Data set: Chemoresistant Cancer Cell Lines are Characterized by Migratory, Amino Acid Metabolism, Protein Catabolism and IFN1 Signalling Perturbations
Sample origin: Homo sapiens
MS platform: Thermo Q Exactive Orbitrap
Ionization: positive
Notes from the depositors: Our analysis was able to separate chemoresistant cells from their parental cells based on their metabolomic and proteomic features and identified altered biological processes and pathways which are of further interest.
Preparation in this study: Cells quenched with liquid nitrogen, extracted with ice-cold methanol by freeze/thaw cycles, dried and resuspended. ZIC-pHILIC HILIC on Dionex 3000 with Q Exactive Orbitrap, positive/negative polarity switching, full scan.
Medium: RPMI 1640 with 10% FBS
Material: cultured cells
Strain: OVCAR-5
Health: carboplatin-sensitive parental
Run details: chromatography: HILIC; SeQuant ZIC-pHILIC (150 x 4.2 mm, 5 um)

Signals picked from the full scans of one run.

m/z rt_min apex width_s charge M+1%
167.1430 3.52 8.8e5 10 - -
308.2431 3.54 2.2e6 15 - -
769.5936 3.54 2.1e6 28 - -
775.6402 3.54 1.3e6 52 - -
657.5458 3.54 1.2e6 32 - -
294.1522 3.54 1.0e6 36 - -
333.3001 3.54 8.6e5 13 - -
192.1387 3.54 7.5e5 7 - -
370.2591 3.54 7.0e5 9 - -
87.6223 3.54 6.1e5 9 - -
229.1807 3.54 5.6e5 10 - -
659.5458 3.55 2.0e6 13 - -
308.2794 3.55 1.3e6 20 - -
292.2848 3.55 8.4e5 19 - -
736.5801 3.55 7.2e5 8 - -
672.5952 3.57 3.6e6 46 - -
616.3452 3.57 1.7e6 23 - -
374.7495 3.57 1.3e6 70 - -
332.2016 3.57 9.7e5 24 - -
191.0858 3.57 7.3e5 6 - -
184.0671 3.57 7.2e5 18 - -
158.0813 3.58 2.6e6 18 - -
284.2221 3.58 1.8e6 34 - -
317.3050 3.58 9.7e5 16 - -
249.1850 3.58 9.4e5 21 - -
744.6484 3.58 9.4e5 41 - -
209.1540 3.58 9.1e5 16 - -
185.1538 3.58 8.3e5 17 - -
199.1693 3.58 7.0e5 19 - -
815.6337 3.60 2.3e6 52 - -
300.2173 3.60 1.1e6 9 - -
324.8658 3.60 8.7e5 31 - -
313.2733 3.61 3.5e6 27 - -
217.1799 3.61 1.9e6 13 - -
291.2167 3.61 1.6e6 15 - -
447.3104 3.61 1.6e6 10 - -
289.2546 3.61 1.5e6 23 - -
209.1900 3.61 1.4e6 28 - -
269.2112 3.61 1.4e6 32 - -
334.3313 3.61 1.0e6 14 - -
683.5421 3.61 8.7e5 14 - -
749.6172 3.61 7.3e5 7 - -
599.4028 3.61 7.0e5 12 - -
316.1778 3.63 1.1e6 36 - -
276.2169 3.63 9.6e5 16 - -
219.1746 3.63 8.6e5 14 - -
482.3268 3.63 8.3e5 64 - -
244.2272 3.63 7.7e5 8 - -
717.6165 3.63 7.4e5 8 - -
806.5676 3.64 1.4e6 16 - -
163.0754 3.64 1.1e6 17 - -
642.6018 3.64 1.0e6 52 - -
191.1795 3.64 9.4e5 11 - -
322.8672 3.64 8.4e5 14 - -
225.1486 3.64 7.0e5 15 - -
267.1954 3.64 6.3e5 6 - -
218.1389 3.64 6.2e5 7 - -
372.2744 3.66 1.2e6 14 - -
833.5860 3.66 8.5e5 10 - -
689.5699 3.66 7.6e5 9 - -
255.1592 3.67 1.7e6 12 - -
651.5367 3.67 1.5e6 20 - -
272.1314 3.67 9.3e5 12 - -
754.5362 3.67 7.3e5 9 - -
204.1231 3.69 9.8e5 7 - -
284.2950 3.69 7.1e5 7 - -
158.1539 3.70 9.0e5 12 - -
145.0286 3.70 7.9e5 44 - -
309.2274 3.70 7.6e5 6 - -
147.0007 3.70 7.4e5 5 - -
103.9589 3.70 6.9e5 28 - -
228.1959 3.72 1.5e6 24 - -
144.9727 3.72 1.4e6 13 - -
144.9589 3.72 1.1e6 6 - -
739.6074 3.72 9.1e5 21 - -
801.6171 3.72 8.6e5 12 - -
326.2534 3.72 5.6e5 5 - -
239.1278 3.73 2.1e6 14 - -
508.3766 3.73 1.7e6 40 - -
145.0015 3.73 1.5e6 24 - -
331.2049 3.73 1.4e6 16 - -
314.2772 3.73 8.4e5 18 - -
378.3487 3.73 7.8e5 11 - -
89.0597 3.75 1.1e6 9 - -
590.4810 3.75 1.0e6 9 - -
112.0870 3.75 7.4e5 27 - -
192.1386 3.75 6.7e5 43 - -
420.3320 3.76 6.5e5 17 - -
101.0961 3.76 5.6e5 5 - -
562.4490 3.78 2.8e6 11 - -
699.6217 3.78 1.1e6 18 - -
145.1223 3.79 1.5e6 12 - -
210.8988 3.79 6.5e5 14 - -
133.0860 3.81 2.0e6 10 - -
434.3389 3.81 1.2e6 19 - -
238.9146 3.81 1.1e6 32 - -
235.9255 3.81 9.7e5 13 - -
252.2170 3.81 8.4e5 11 - -
340.2385 3.81 8.4e5 6 - -
717.6145 3.81 6.8e5 7 - -
217.1074 3.82 1.1e6 12 - -
370.7527 3.82 9.3e5 17 - -
679.5635 3.82 5.6e5 9 - -
774.6348 3.84 2.7e6 44 - -
523.3595 3.84 2.5e6 34 - -
352.1550 3.84 8.6e5 7 - -
91.0516 3.84 8.1e5 16 - -
787.5268 3.84 8.0e5 25 - -
352.1098 3.84 8.0e5 10 - -
597.6374 3.84 7.5e5 11 - -
149.0599 3.85 2.6e6 12 - -
213.0986 3.85 1.2e6 18 - -
332.2019 3.85 8.3e5 14 - -
316.1771 3.85 6.8e5 9 - -
421.3170 3.85 6.1e5 10 - -
380.1637 3.87 2.3e6 11 - -
144.9920 3.87 2.2e6 35 - -
510.3920 3.87 1.7e6 48 - -
480.3099 3.87 1.4e6 41 - -
114.0372 3.87 1.4e6 10 - -
403.3054 3.87 1.1e6 20 - -
599.4015 3.87 9.1e5 15 - -
92.0582 3.87 7.5e5 62 - -
228.1230 3.87 6.6e5 12 - -
191.1795 3.87 6.2e5 9 - -
171.1491 3.87 6.2e5 11 - -
184.0743 3.87 5.9e5 10 - -
195.1229 3.87 5.5e5 9 - -
211.0965 3.88 2.9e6 10 - -
204.1054 3.88 1.5e6 15 - -
307.1114 3.88 1.1e6 7 - -
466.3288 3.88 9.2e5 23 - -
392.3413 3.88 6.0e5 14 - -
350.3184 3.88 5.9e5 8 - -
361.3502 3.88 5.6e5 9 - -
230.0942 3.90 1.3e6 13 - -
173.1004 3.90 1.0e6 12 - -
524.2990 3.90 7.5e5 5 - -
91.0546 3.91 1.6e6 27 - -
144.9977 3.91 1.6e6 41 - -
494.3252 3.91 1.4e6 18 - -
146.9914 3.91 9.9e5 10 - -
239.2370 3.91 8.1e5 9 - -
679.5616 3.91 7.8e5 22 - -
550.3875 3.91 7.4e5 26 - -
146.9683 3.91 7.2e5 14 - -
341.7641 3.91 6.0e5 8 - -
683.5418 3.91 5.8e5 5 - -
132.9647 3.93 6.8e5 17 - -
480.3448 3.94 9.9e5 26 - -
144.9358 3.94 8.7e5 14 - -
351.2894 3.94 6.0e5 5 - -
497.3437 3.96 2.4e6 25 - -
438.2976 3.96 1.2e6 8 - -
525.3746 3.96 1.1e6 37 - -
739.6066 3.96 9.3e5 12 - -
214.0911 3.96 5.7e5 5 - -
483.3642 3.97 1.2e6 48 - -
684.5706 3.97 8.8e5 14 - -
714.5397 3.97 7.3e5 5 - -
419.7729 3.97 6.1e5 10 - -
229.1810 3.97 5.9e5 9 - -
740.6147 3.99 8.1e5 26 - -
676.5452 3.99 7.9e5 31 - -
711.3813 3.99 7.1e5 7 - -
144.9727 4.03 1.2e6 12 - -
797.6241 4.03 5.9e5 8 - -
237.1696 4.05 8.0e5 9 - -
541.4277 4.05 7.8e5 19 - -
561.4631 4.05 7.1e5 18 - -
233.9274 4.05 5.9e5 6 - -
244.1906 4.06 2.7e6 14 1 18
523.4195 4.06 1.2e6 20 - -
472.3771 4.06 8.7e5 24 - -
502.3919 4.06 6.9e5 5 - -
476.3068 4.06 6.3e5 8 - -
419.7726 4.08 7.3e5 36 - -
544.4755 4.09 2.7e6 16 1 43
431.3377 4.09 1.1e6 9 - -
531.4265 4.09 9.7e5 18 - -
371.0481 4.09 8.9e5 14 - -
374.3268 4.09 6.5e5 9 - -
529.4262 4.09 6.0e5 19 - -
572.5062 4.11 1.2e6 15 1 35
570.4902 4.11 8.2e5 11 - -
770.6736 4.11 6.1e5 13 - -
584.4696 4.11 5.9e5 14 - -
463.6821 4.11 5.6e5 9 - -
331.1086 4.12 2.2e6 19 - -
186.1572 4.12 1.2e6 17 - -
418.7773 4.12 6.8e5 15 - -
448.3443 4.14 1.8e6 10 - -
429.3375 4.14 1.1e6 8 - -
588.4912 4.16 3.3e6 16 - -
430.3335 4.16 3.2e6 8 - -
413.3057 4.16 2.6e6 9 - -
226.1802 4.16 1.7e6 14 - -
681.5222 4.16 1.3e6 24 - -
551.4513 4.16 6.2e5 14 - -
378.3490 4.16 5.6e5 6 - -
468.3088 4.17 7.0e5 41 - -
543.4790 4.17 6.7e5 16 - -
412.3109 4.17 5.5e5 7 - -
204.1677 4.19 8.4e5 9 - -
388.2541 4.19 7.8e5 14 - -
461.6837 4.19 5.8e5 18 - -
530.4233 4.20 1.8e6 22 - -
145.0051 4.20 8.7e5 8 - -
215.0355 4.20 5.6e5 15 - -
288.2898 4.22 1.1e6 68 - -
680.5754 4.22 9.7e5 60 - -
771.6081 4.22 7.4e5 33 - -
508.7064 4.23 1.1e6 50 - -
193.1435 4.25 1.3e6 10 - -
409.2925 4.25 6.5e5 20 - -
331.2030 4.26 6.3e5 24 - -
210.8989 4.26 5.6e5 16 - -
144.9976 4.28 1.5e6 19 - -
262.0745 4.28 7.3e5 11 - -
690.5435 4.28 7.0e5 18 - -
345.1847 4.28 6.0e5 15 - -
146.9592 4.28 5.7e5 14 - -
161.0461 4.29 7.3e5 7 - -
769.5917 4.29 6.8e5 37 - -
716.5588 4.29 6.0e5 18 - -
225.1890 4.31 1.3e6 18 - -
218.1388 4.31 9.8e5 18 - -
149.0599 4.32 1.1e6 14 - -
344.2278 4.32 9.4e5 13 - -
239.1279 4.32 8.1e5 17 - -
194.0968 4.32 7.1e5 5 - -
144.9362 4.35 9.0e5 19 - -
337.1018 4.35 8.7e5 31 - -
230.1750 4.37 8.1e5 9 - -
145.0285 4.38 8.6e5 24 - -
211.0966 4.40 1.2e6 25 - -
563.4094 4.40 6.4e5 18 - -
176.0705 4.41 2.2e6 22 - -
775.6398 4.41 7.3e5 5 - -
509.3796 4.41 6.1e5 10 - -
104.9589 4.41 5.7e5 9 - -
357.0879 4.43 1.4e6 24 - -
809.5864 4.43 7.4e5 20 - -
215.1280 4.44 9.6e5 11 - -
689.5584 4.44 6.7e5 13 - -
233.1384 4.46 1.8e6 7 - -
250.1647 4.46 1.1e6 9 - -
434.3391 4.46 7.8e5 19 - -
771.5066 4.46 5.5e5 10 - -
202.0897 4.47 1.2e6 10 - -
597.6383 4.47 6.9e5 28 - -
294.1103 4.49 6.7e5 16 - -
461.6850 4.49 5.5e5 13 - -
192.1021 4.50 1.2e6 29 - -
336.1805 4.50 6.1e5 27 - -
145.0011 4.52 1.9e6 5 - -
147.0001 4.52 8.3e5 10 - -
146.9646 4.52 5.5e5 16 - -
383.2175 4.53 1.4e6 75 - -
128.1071 4.53 1.3e6 28 - -
684.5717 4.53 8.6e5 29 - -
343.2956 4.53 8.5e5 31 - -
387.2488 4.53 6.4e5 22 - -
204.1676 4.53 5.6e5 9 - -
257.1495 4.55 1.7e6 22 - -
453.8454 4.55 1.5e6 11 - -
144.9621 4.56 1.5e6 6 - -
232.1905 4.56 5.6e5 23 - -
303.0774 4.58 8.0e5 5 - -
341.2625 4.59 3.3e6 45 - -
231.1703 4.59 1.0e6 10 - -
307.1114 4.59 6.1e5 35 - -
243.1975 4.61 1.9e6 5 - -
185.1285 4.61 1.4e6 10 - -
274.1082 4.61 1.2e6 5 - -
234.2064 4.61 1.1e6 13 - -
144.9583 4.61 1.1e6 13 - -
452.2849 4.61 6.0e5 12 - -
239.1489 4.62 2.5e6 5 - -
413.2883 4.62 2.4e6 5 - -
202.0863 4.62 2.4e6 3 - -
338.1170 4.62 2.2e6 5 - -
256.1759 4.62 2.0e6 8 - -
196.0969 4.62 1.1e6 7 - -
472.3769 4.62 7.7e5 22 - -
216.1598 4.62 7.3e5 7 - -
156.1385 4.62 6.4e5 41 - -
374.1707 4.62 5.8e5 5 - -
158.1177 4.64 3.6e6 4 - -
201.1124 4.64 3.3e6 4 - -
238.1074 4.64 2.7e6 4 - -
235.1177 4.64 2.6e6 3 - -
219.1227 4.64 2.6e6 4 - -
183.1381 4.64 2.4e6 3 - -
239.1387 4.64 2.3e6 5 - -
186.1126 4.64 2.2e6 5 - -
91.0545 4.64 1.7e6 20 - -
241.1416 4.64 1.5e6 6 - -
169.0860 4.64 1.5e6 4 - -
183.1019 4.64 1.3e6 5 - -
173.0809 4.64 1.3e6 6 - -
188.0919 4.64 1.2e6 4 - -
581.9677 4.64 1.1e6 14 - -
185.1174 4.64 9.7e5 6 - -
208.0971 4.64 9.0e5 4 - -
299.1059 4.64 8.7e5 5 - -
100.1117 4.64 8.6e5 7 - -
142.0862 4.64 8.0e5 17 - -
232.1181 4.64 7.5e5 4 - -
130.0862 4.64 7.4e5 25 - -
167.1066 4.64 7.0e5 23 - -
200.1282 4.64 6.7e5 23 - -
187.0967 4.64 6.2e5 5 - -
425.1379 4.65 3.1e6 4 - -
190.0536 4.65 3.0e6 4 - -
212.1492 4.65 1.9e6 4 - -
209.1649 4.65 1.9e6 5 - -
226.1069 4.65 1.7e6 4 - -
243.1336 4.65 1.4e6 4 - -
228.1228 4.65 1.2e6 6 - -
579.9696 4.65 1.1e6 15 - -
276.1809 4.65 9.7e5 5 - -
224.0920 4.65 9.4e5 3 - -
146.9642 4.65 6.6e5 12 - -
458.1239 4.65 6.6e5 15 - -
168.1229 4.65 6.4e5 16 - -
191.0932 4.65 6.1e5 10 - -
170.1176 4.67 9.6e5 13 - -
383.2962 4.67 6.7e5 3 - -
87.5114 4.67 6.3e5 11 - -
178.0862 4.68 3.0e6 31 - -
149.1327 4.68 2.5e6 29 - -
145.0016 4.68 9.8e5 10 - -
168.1466 4.68 8.8e5 25 - -
188.1282 4.68 8.1e5 15 - -
272.2334 4.68 7.0e5 9 - -
419.0564 4.68 6.4e5 7 - -
330.1237 4.68 6.0e5 5 - -
147.0002 4.70 5.8e5 13 - -
462.8501 4.71 1.8e6 7 - -
711.5744 4.71 8.5e5 14 - -
621.9861 4.73 7.2e5 12 - -
478.1080 4.73 6.4e5 14 - -
518.0455 4.73 5.8e5 12 - -
186.1572 4.74 1.3e6 37 - -
146.9683 4.74 1.1e6 41 - -
619.9873 4.74 6.7e5 20 - -
462.3490 4.76 3.3e6 15 - -
144.9727 4.76 2.3e6 34 - -
382.3009 4.76 9.6e5 25 - -
341.7639 4.76 7.1e5 24 - -
697.5261 4.76 6.8e5 10 - -
221.1943 4.77 1.2e6 19 - -
158.0814 4.83 6.6e5 24 - -
463.3526 4.83 5.5e5 20 - -
481.2120 4.85 1.8e6 17 - -
190.1076 4.85 7.5e5 10 - -
192.0690 4.87 2.2e6 13 - -
144.1023 4.87 7.8e5 10 - -
114.0874 4.87 5.5e5 17 - -
616.4062 4.88 9.5e5 14 - -
389.8119 4.88 9.3e5 31 - -
171.1491 4.88 5.7e5 49 - -
145.0295 4.90 1.5e6 24 - -
144.9579 4.93 1.0e6 6 - -
681.5176 4.93 6.7e5 10 - -
615.4039 4.94 1.8e6 15 - -
144.9727 4.99 2.9e6 5 - -
146.9851 5.00 3.3e6 34 - -
436.2343 5.00 1.3e6 34 - -
247.1281 5.00 6.3e5 22 - -
164.9816 5.02 6.3e5 24 - -
144.9622 5.03 2.5e6 6 - -
147.0034 5.03 1.1e6 28 - -
87.3997 5.03 8.2e5 7 - -
794.6040 5.03 5.5e5 11 - -
147.0295 5.03 5.5e5 19 - -
145.0048 5.05 2.4e6 18 - -
106.0864 5.06 1.1e6 36 - -
91.0542 5.08 8.8e5 15 - -
697.5269 5.08 8.8e5 24 - -
279.1591 5.09 5.8e5 8 - -
114.0872 5.09 5.8e5 9 - -
325.1218 5.11 1.5e6 8 - -
131.9617 5.11 8.3e5 58 - -
338.1165 5.11 6.8e5 6 - -
745.5947 5.11 6.3e5 9 - -
133.9597 5.11 5.8e5 25 - -
809.5855 5.12 8.0e5 34 - -
146.9924 5.14 2.1e6 117 - -
146.9994 5.14 1.1e6 24 - -
202.0889 5.14 8.0e5 14 - -
146.9349 5.14 6.8e5 11 - -
419.7723 5.14 6.2e5 15 - -
201.1126 5.14 5.5e5 6 - -
340.2813 5.14 5.5e5 13 - -
236.1856 5.15 1.5e6 6 - -
184.0606 5.15 1.4e6 7 - -
158.1175 5.15 1.1e6 6 - -
435.1548 5.15 9.7e5 16 - -
